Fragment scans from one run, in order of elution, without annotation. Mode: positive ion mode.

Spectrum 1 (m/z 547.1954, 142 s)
337.1064 (999), 338.1055 (323), 234.0868 (146), 233.0726 (92), 150.0652 (85), 474.8716 (63), 339.1190 (48), 442.0282 (43)

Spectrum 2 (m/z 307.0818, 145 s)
307.0822 (999), 241.0966 (144), 241.0634 (105), 187.0404 (98), 182.9327 (93), 125.0942 (91), 173.0584 (91), 305.2335 (91), 131.0476 (76), 183.9996 (76), 161.9594 (45)

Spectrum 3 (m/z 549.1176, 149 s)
279.0878 (999), 204.0478 (139), 337.1089 (128), 280.0938 (120), 281.0940 (82), 280.0648 (55), 186.0303 (49)

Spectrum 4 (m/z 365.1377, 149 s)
365.1358 (999), 231.9836 (55)

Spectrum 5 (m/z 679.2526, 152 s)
365.1381 (999), 337.1064 (581), 366.1400 (202), 338.1099 (77), 338.0846 (67), 367.1227 (59)

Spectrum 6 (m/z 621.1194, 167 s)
337.1046 (999), 338.1048 (226), 233.0864 (54), 308.9582 (44)

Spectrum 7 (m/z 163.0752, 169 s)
105.0349 (999), 122.4447 (115)

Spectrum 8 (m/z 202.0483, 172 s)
202.0504 (999), 108.6148 (78)

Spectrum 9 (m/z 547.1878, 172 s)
337.1030 (999), 338.1098 (241), 233.0833 (112), 194.1903 (63), 339.1219 (58), 325.1098 (41)

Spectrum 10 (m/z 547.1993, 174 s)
337.1067 (999), 338.1056 (200), 233.0849 (150), 339.1024 (72), 365.1212 (68), 134.9959 (67), 309.9487 (43), 407.0317 (42), 338.0689 (41)

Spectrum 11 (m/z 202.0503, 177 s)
202.0524 (999), 106.9478 (42), 143.1826 (42), 171.8152 (42), 187.1600 (26)

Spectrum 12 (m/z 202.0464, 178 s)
200.0701 (999)

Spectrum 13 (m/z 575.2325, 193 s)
365.1445 (999), 337.1038 (400), 366.1207 (376), 261.1068 (231), 337.0604 (204), 338.1087 (133), 462.9958 (117), 337.0343 (106), 233.0636 (103), 239.1983 (95), 294.1808 (93), 367.0399 (54), 404.4299 (49)

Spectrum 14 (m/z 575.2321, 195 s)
365.1382 (999), 337.1105 (371), 261.1115 (275), 233.0810 (236), 366.1477 (221), 260.2008 (147), 367.1460 (130), 515.0880 (115), 263.0632 (95), 337.0637 (82), 338.0604 (78), 557.2945 (74), 554.9032 (54), 338.0851 (48)

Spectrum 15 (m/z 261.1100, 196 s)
261.1134 (999), 203.0275 (197), 223.0995 (78), 225.2411 (31), 238.9293 (29), 246.9889 (29), 94.9173 (28), 131.8417 (28)

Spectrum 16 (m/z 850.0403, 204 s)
808.0082 (999), 299.1413 (149), 563.9554 (149), 365.1273 (147), 807.8981 (147), 609.2774 (135), 666.0768 (130), 454.0130 (128), 390.0169 (121), 635.9719 (116), 267.9966 (114), 359.0335 (114), 250.9121 (112), 644.8413 (105), 586.5692 (98), 693.9865 (98), 715.3920 (98), 444.7777 (95), 561.2458 (95), 339.9513 (86), 452.7752 (86), 337.0948 (84)

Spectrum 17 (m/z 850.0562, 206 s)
808.0125 (999), 365.1663 (266), 346.9794 (246), 809.9835 (223), 807.9101 (213), 245.9539 (196), 337.0758 (196), 809.0265 (190), 676.8902 (170), 437.0844 (166), 694.0083 (150), 789.0349 (143), 232.9266 (140), 593.2747 (127), 233.9785 (123), 315.9507 (123), 354.9864 (123), 676.9587 (123), 430.9612 (120), 808.8065 (120), 709.1830 (117), 808.9805 (117)

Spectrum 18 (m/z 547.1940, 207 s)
337.1070 (999), 233.0802 (445), 337.0760 (411), 338.0881 (215), 338.1116 (186), 334.0595 (170), 337.0251 (149), 335.0705 (147), 333.0608 (128), 233.0532 (118), 234.0777 (92), 339.1221 (84), 449.1745 (81), 242.9215 (76), 336.0358 (74), 236.0688 (68), 501.9675 (66), 335.0399 (63), 401.2758 (57), 511.2729 (49), 367.0349 (47), 333.9990 (45)

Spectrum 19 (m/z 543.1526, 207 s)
333.0577 (999), 233.0784 (427), 334.0715 (335), 337.1056 (223), 334.0380 (198), 355.0318 (167), 96.0149 (141), 321.9253 (132), 506.2686 (112), 228.8976 (93), 239.9551 (83), 332.9179 (83), 421.9408 (81), 507.4715 (81), 317.9216 (80), 435.9412 (80), 333.0076 (78), 357.0520 (68), 373.0765 (65), 247.9028 (63), 335.0695 (63), 335.0475 (55)

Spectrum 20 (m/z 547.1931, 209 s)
337.1071 (999), 338.1100 (235), 233.0721 (157), 334.0696 (68), 234.0867 (42)

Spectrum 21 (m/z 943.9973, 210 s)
338.1221 (999), 559.2548 (932), 337.1109 (799), 538.9456 (666), 575.9252 (621), 869.0803 (566), 365.0947 (500), 663.9256 (466), 737.0724 (466), 607.1530 (366), 455.1621 (289), 391.0880 (222), 447.0917 (211), 323.2411 (200), 503.2193 (200), 591.9470 (178), 662.9357 (178)

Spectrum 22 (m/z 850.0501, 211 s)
808.0187 (999), 807.9423 (669), 365.1467 (555), 808.9890 (360), 850.0541 (347), 225.9206 (284), 655.8871 (271), 597.0879 (262), 168.0808 (258), 847.9471 (245), 635.9813 (241), 319.9218 (220), 543.9367 (212), 299.9195 (195), 411.9543 (195), 532.1647 (195), 685.1448 (190), 365.1088 (186), 536.6274 (161), 447.0036 (157), 471.8784 (157), 333.0727 (152)

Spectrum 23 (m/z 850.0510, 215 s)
807.9985 (999), 809.0099 (478), 337.0962 (286), 337.1220 (253), 391.9301 (246), 503.9487 (239), 365.1285 (228), 212.9132 (210), 583.9462 (210), 807.9359 (210), 317.9274 (199), 600.9296 (199), 788.2261 (163), 232.9747 (159), 508.1315 (159), 564.9800 (159), 770.9565 (156), 497.0331 (148), 292.9774 (145), 359.9590 (145), 424.0172 (145), 769.0103 (134)

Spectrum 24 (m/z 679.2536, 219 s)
365.1338 (999), 337.1057 (799), 366.1391 (293), 338.1118 (168), 367.1429 (119), 366.0955 (65)

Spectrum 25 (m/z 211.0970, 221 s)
149.0573 (999), 105.0248 (703), 105.0012 (276), 150.0562 (266), 148.9933 (251), 149.0242 (176)

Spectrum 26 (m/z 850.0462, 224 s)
337.1062 (999), 807.9914 (755), 807.9453 (551), 809.0009 (361), 175.9920 (356), 326.9596 (346), 247.9943 (317), 287.9736 (283), 564.9702 (273), 534.9595 (268), 271.9296 (263), 436.0342 (258), 348.9806 (239), 368.9726 (219), 323.0493 (214), 809.0434 (210), 349.2359 (205), 338.1135 (200), 563.9749 (200), 436.9139 (195), 676.9575 (195), 809.9938 (190)

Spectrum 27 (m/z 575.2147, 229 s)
365.1371 (999), 337.0930 (748), 261.1025 (315), 366.1265 (208), 338.1128 (187), 507.0465 (132), 173.0806 (130), 573.4240 (123), 375.2473 (119), 366.1010 (116), 234.9802 (112), 173.9649 (105), 407.0626 (105), 128.9922 (100), 401.0921 (98), 459.5061 (98), 551.0914 (94), 339.1595 (89), 367.0669 (82), 535.0310 (82), 539.2324 (82), 233.0780 (73)

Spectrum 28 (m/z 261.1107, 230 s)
261.1086 (999), 203.0196 (245), 99.1133 (188), 125.0976 (162), 245.0746 (139), 202.9742 (120), 245.0213 (118)

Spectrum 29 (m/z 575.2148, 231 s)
365.1367 (999), 337.1075 (259), 338.1115 (201), 366.1454 (187), 261.1127 (156), 339.1124 (99), 338.0552 (64), 265.0844 (56), 365.0671 (56), 337.0480 (50), 431.0318 (50), 470.0984 (48), 435.0415 (46), 205.0456 (40)

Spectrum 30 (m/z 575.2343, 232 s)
365.1349 (999), 337.1099 (378), 261.1062 (366), 366.1346 (240), 261.0643 (122), 505.0725 (120), 262.0422 (108), 337.0602 (90), 338.1273 (85), 366.0931 (84), 517.0586 (80), 537.2538 (80), 261.1532 (77), 365.0067 (77), 485.9229 (66), 339.2750 (63), 264.9077 (61), 536.7529 (44)

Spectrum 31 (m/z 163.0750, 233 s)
163.0777 (999), 105.0337 (510), 102.9706 (156), 128.0538 (99), 117.0698 (92)

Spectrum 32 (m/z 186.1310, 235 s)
163.1161 (999), 186.1343 (784), 164.1063 (597), 145.0987 (442), 103.0572 (235), 151.1499 (195), 149.0864 (175), 124.0885 (163), 182.1323 (159), 182.1127 (111), 181.1261 (88)

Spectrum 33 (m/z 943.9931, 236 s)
943.9902 (999), 352.8232 (109), 664.1212 (109), 337.1166 (106), 378.7412 (92), 409.0437 (92), 303.0935 (90), 446.8163 (90), 419.9555 (77), 661.2692 (76), 268.1677 (70), 267.1648 (67), 551.2593 (65), 640.7568 (63), 256.7350 (56), 431.1127 (56), 882.2126 (56), 489.8872 (51), 626.9695 (48), 353.0696 (44), 597.2783 (42), 785.0490 (39)

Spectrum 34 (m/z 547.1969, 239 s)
337.1000 (999), 233.0792 (283), 338.1012 (208), 339.1089 (49), 235.1400 (44), 353.1731 (43), 337.9543 (41)

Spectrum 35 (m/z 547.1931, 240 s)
337.1037 (999), 233.0777 (306), 338.1154 (194), 339.1054 (80), 232.0710 (50), 338.0553 (47), 336.9963 (46)

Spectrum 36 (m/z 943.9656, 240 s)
943.9559 (999), 723.8724 (202), 233.0840 (168), 518.8376 (168), 337.2126 (152), 314.9715 (136), 475.3126 (120), 606.9501 (120), 366.1346 (107), 526.5063 (95), 630.7034 (95), 529.8836 (92), 739.4148 (92), 338.0933 (85), 814.1228 (63), 337.0247 (54), 627.0543 (54), 752.2104 (35), 872.4069 (35), 892.8031 (35)

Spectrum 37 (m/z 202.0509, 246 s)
177.9561 (999), 178.9770 (877), 185.1553 (487), 183.8811 (439)

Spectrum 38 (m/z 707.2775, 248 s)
365.1374 (999), 366.1398 (361), 337.1192 (117), 165.0768 (100), 410.0478 (99), 580.0044 (99), 291.0486 (81), 345.1159 (80), 379.0013 (75), 387.1342 (74), 360.9366 (73), 338.0836 (66), 285.0604 (61), 673.0025 (57), 365.0233 (54), 395.0595 (54), 518.9910 (54), 199.1054 (53), 364.1684 (45), 364.8067 (43), 337.0652 (42), 365.0049 (42)

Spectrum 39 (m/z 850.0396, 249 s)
808.0031 (999), 807.8976 (335), 228.9047 (249), 365.1423 (249), 418.9712 (236), 153.9887 (214), 850.0352 (201), 320.9238 (195), 809.9111 (182), 245.9403 (172), 348.9869 (166), 421.9981 (156), 807.9539 (153), 376.9677 (150), 276.9793 (134), 339.1924 (131), 475.0349 (128), 160.9862 (124), 676.9614 (118), 409.0595 (112), 329.3102 (109), 391.2191 (109)

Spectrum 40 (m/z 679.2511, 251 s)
365.1341 (999), 337.1028 (732), 338.1036 (235), 366.1422 (221), 366.1031 (82), 365.0450 (61)

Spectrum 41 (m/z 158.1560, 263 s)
158.1533 (999), 102.0922 (184), 101.8924 (74)

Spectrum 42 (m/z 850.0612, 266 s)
807.9817 (999), 808.0250 (937), 850.0531 (590), 366.1513 (483), 808.9885 (388), 428.0957 (289), 523.9503 (289), 675.3065 (239), 365.0549 (202), 245.9062 (198), 534.8762 (198), 652.5859 (186), 807.5767 (173), 649.0616 (169), 711.9291 (169), 824.9256 (169), 407.0728 (165), 543.9562 (165), 810.0142 (165), 592.1856 (157), 238.9591 (153), 334.0992 (153)

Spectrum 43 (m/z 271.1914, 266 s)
271.1898 (999), 237.1140 (249), 214.0733 (217), 257.0373 (207), 253.1474 (194), 229.1942 (178), 197.0069 (97), 240.9689 (91), 229.1405 (74)

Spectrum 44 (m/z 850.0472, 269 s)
808.0108 (999), 337.1011 (228), 807.9332 (225), 809.0083 (225), 670.9957 (184), 429.2462 (173), 249.9015 (163), 440.9849 (163), 344.9340 (160), 233.0723 (155), 308.8645 (155), 508.9652 (152), 266.9969 (150), 458.9030 (136), 850.0582 (131), 437.0934 (129), 451.9250 (126), 532.1302 (118), 705.9728 (118), 287.9911 (115), 809.9437 (115), 337.0525 (113)

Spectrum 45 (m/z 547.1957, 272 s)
337.1044 (999), 338.1066 (309), 233.0793 (105), 337.0092 (53)

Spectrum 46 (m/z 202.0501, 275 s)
202.0475 (999), 87.0370 (158), 85.0664 (155), 183.0979 (85)

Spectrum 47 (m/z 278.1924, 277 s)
205.1071 (999), 191.0909 (631), 233.1318 (631), 91.0519 (603), 234.1364 (584), 105.0684 (556), 256.0793 (481), 205.0592 (471), 248.8680 (424), 219.0495 (396), 117.0713 (386), 221.1193 (377), 178.0607 (368), 239.1455 (358), 193.0968 (245), 149.0222 (198), 240.8043 (170)

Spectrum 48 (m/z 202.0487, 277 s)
202.0485 (999), 183.0518 (120)

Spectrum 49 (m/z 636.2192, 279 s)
322.1065 (999), 323.1095 (171), 322.0682 (167), 337.1115 (90), 105.0352 (73), 365.1374 (72), 323.0184 (59), 261.8729 (56), 621.2257 (51), 383.1307 (50), 233.0603 (49), 373.0434 (49), 319.6860 (45), 215.0221 (44), 335.9768 (41)

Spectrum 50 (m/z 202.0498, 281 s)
119.0641 (999), 99.0819 (964)

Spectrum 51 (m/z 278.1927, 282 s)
278.1944 (999), 233.1383 (173), 191.0905 (170), 117.0600 (82), 205.0769 (78), 194.9386 (71), 179.0800 (69), 178.0797 (64), 240.9979 (62), 218.1144 (58), 206.1114 (57), 217.9267 (54)

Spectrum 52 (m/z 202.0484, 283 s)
202.0471 (999), 105.0247 (145), 134.9716 (117), 138.0883 (103)

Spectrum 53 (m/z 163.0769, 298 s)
163.0765 (999), 105.0339 (265), 88.9254 (69), 107.0692 (18)

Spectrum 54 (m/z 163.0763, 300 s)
163.0782 (999), 105.0365 (319), 109.0846 (140), 105.0018 (111)

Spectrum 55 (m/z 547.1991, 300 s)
336.1220 (999), 337.1273 (290), 337.1017 (168), 338.1144 (120), 424.0837 (47)

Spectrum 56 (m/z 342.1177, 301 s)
163.0743 (999), 268.0880 (282), 163.0468 (195), 105.0344 (148), 164.0788 (135), 340.0573 (129), 333.1007 (110), 294.0885 (108), 339.2392 (81), 184.1100 (78), 255.0620 (78), 242.1081 (66), 333.2120 (64), 105.0174 (63), 174.0945 (59), 298.0778 (57), 269.0967 (56), 270.0999 (56), 105.0026 (55), 287.0981 (54), 240.0215 (48), 340.0218 (45)

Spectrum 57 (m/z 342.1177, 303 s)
163.0745 (999), 105.0334 (333), 340.0556 (128), 268.0935 (108), 164.0741 (95), 340.1170 (86), 277.1006 (73), 342.1175 (70), 298.0822 (55), 313.2121 (49), 105.0187 (48), 164.0519 (45), 106.0360 (43)

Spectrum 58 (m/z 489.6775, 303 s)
268.0944 (999), 342.1112 (252), 316.0768 (247), 337.1212 (194), 333.1117 (166), 342.0620 (151), 370.1007 (142), 305.0781 (140), 269.0967 (128), 292.0727 (124), 280.0671 (121), 442.1298 (113), 262.0897 (112), 334.0325 (110), 277.0982 (106), 334.0876 (104), 303.0197 (103), 261.0624 (97), 345.0784 (97), 328.0636 (95), 242.1195 (94), 223.0859 (92)

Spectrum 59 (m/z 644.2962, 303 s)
268.0956 (999), 314.1376 (811), 269.0978 (308), 286.1037 (254), 336.1170 (232), 336.0789 (177), 149.0602 (124), 315.1255 (96), 308.1012 (89), 270.0981 (84), 605.0765 (78), 305.1425 (77), 337.1185 (68), 614.1158 (68), 334.0462 (66), 337.0869 (54), 285.0732 (53), 314.0645 (51), 316.1394 (48), 422.9935 (48), 610.3269 (48), 406.0934 (46)

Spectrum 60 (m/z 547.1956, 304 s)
337.1061 (999), 336.1210 (311), 233.0789 (260), 338.1153 (226), 338.0911 (124), 337.0424 (87), 234.0782 (53), 235.0798 (50), 334.1160 (48), 442.0655 (48), 340.1064 (45), 464.7733 (43), 233.0392 (42), 338.0530 (42), 407.0159 (42), 163.0810 (41)

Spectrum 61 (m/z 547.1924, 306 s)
337.1053 (999), 338.1055 (275), 336.1185 (224), 336.0992 (167), 233.0806 (107), 339.1011 (84), 134.8242 (52), 357.2281 (44), 366.1469 (42)

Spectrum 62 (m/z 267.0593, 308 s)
107.0914 (999), 171.1179 (950), 209.0516 (737), 183.1024 (557), 213.0736 (524), 181.0761 (213), 209.1234 (180)

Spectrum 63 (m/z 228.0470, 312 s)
228.0454 (999), 211.0995 (309), 100.0377 (194), 149.0574 (156), 131.0915 (128), 211.1980 (41)

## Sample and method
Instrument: maXis
Run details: method: reverse phase C18, positive ESI, maXis II; run type: pooled QC
Study: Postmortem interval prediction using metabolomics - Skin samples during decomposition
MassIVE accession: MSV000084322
